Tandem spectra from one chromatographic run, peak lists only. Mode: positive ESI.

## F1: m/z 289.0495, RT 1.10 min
84.960 2
174.023 9
192.033 11
207.021 3
215.049 8
217.065 6
220.029 5
222.043 2
233.059 4
243.043 9
244.028 2
261.055 100
279.065 30

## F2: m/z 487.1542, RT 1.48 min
107.049 26
116.986 7
193.002 8
219.017 29
237.028 22
261.079 15
277.022 13
279.090 32
295.034 15
297.100 30
321.101 12
383.065 12
441.144 100
487.151 9

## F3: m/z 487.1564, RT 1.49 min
98.976 9
107.049 31
193.002 10
219.018 34
237.028 27
261.080 16
277.023 23
279.090 35
295.034 19
297.100 31
321.101 10
383.065 27
441.144 100
487.150 11

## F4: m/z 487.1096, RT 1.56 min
98.975 6
107.049 100
158.997 12
160.976 6
170.997 6
174.992 15
193.002 28
219.018 64
237.028 41
239.022 7
277.023 67
295.033 57
383.065 53
441.144 15

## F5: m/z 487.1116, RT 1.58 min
84.960 10
107.049 100
116.986 8
160.976 8
161.013 9
174.991 8
193.002 30
217.002 7
219.018 80
237.028 41
239.023 7
277.023 77
295.033 66
383.065 78

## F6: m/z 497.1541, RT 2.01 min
175.064 4
193.075 4
217.075 11
219.018 21
235.086 3
237.028 20
259.086 9
319.106 51
337.117 40
341.997 2
451.149 100

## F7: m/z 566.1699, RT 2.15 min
117.034 3
145.029 17
163.039 41
177.055 100
207.065 6
321.097 5
339.108 6

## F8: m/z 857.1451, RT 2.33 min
385.024 53
397.022 9
402.985 4
403.034 100
409.027 22
415.034 20
421.045 5
427.035 20
433.047 5
469.044 5
487.053 5
691.100 4
709.103 9
811.143 18

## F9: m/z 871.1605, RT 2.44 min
287.043 6
299.919 5
385.024 61
397.027 6
403.035 100
409.025 26
415.032 8
427.032 16
480.860 5
705.112 6
825.154 24
843.156 5

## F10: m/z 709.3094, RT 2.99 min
138.091 4
166.087 6
325.119 4
335.103 8
339.134 29
354.120 7
355.129 19
367.129 49
474.168 3
488.181 13
492.213 5
520.208 100
552.234 29
627.245 4

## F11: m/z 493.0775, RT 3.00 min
85.029 3
96.027 2
160.998 9
179.008 14
196.974 16
243.083 10
255.016 47
261.094 4
272.982 20
285.318 2
341.061 10
417.069 37
478.085 3
493.076 100

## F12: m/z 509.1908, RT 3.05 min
98.975 9
116.986 3
143.002 4
158.997 8
170.996 2
177.007 4
201.007 3
219.018 13
237.029 13
271.123 3
331.143 34
349.154 53
463.185 100

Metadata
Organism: Cucumis melo
Acquired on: Q Exactive
Study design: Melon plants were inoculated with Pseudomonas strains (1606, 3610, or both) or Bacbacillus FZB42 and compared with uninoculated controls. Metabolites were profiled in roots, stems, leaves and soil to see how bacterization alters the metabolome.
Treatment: Bacillus FZB42
Material: leaf 2
Data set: bacterized plants
Tags: Bacterized plants
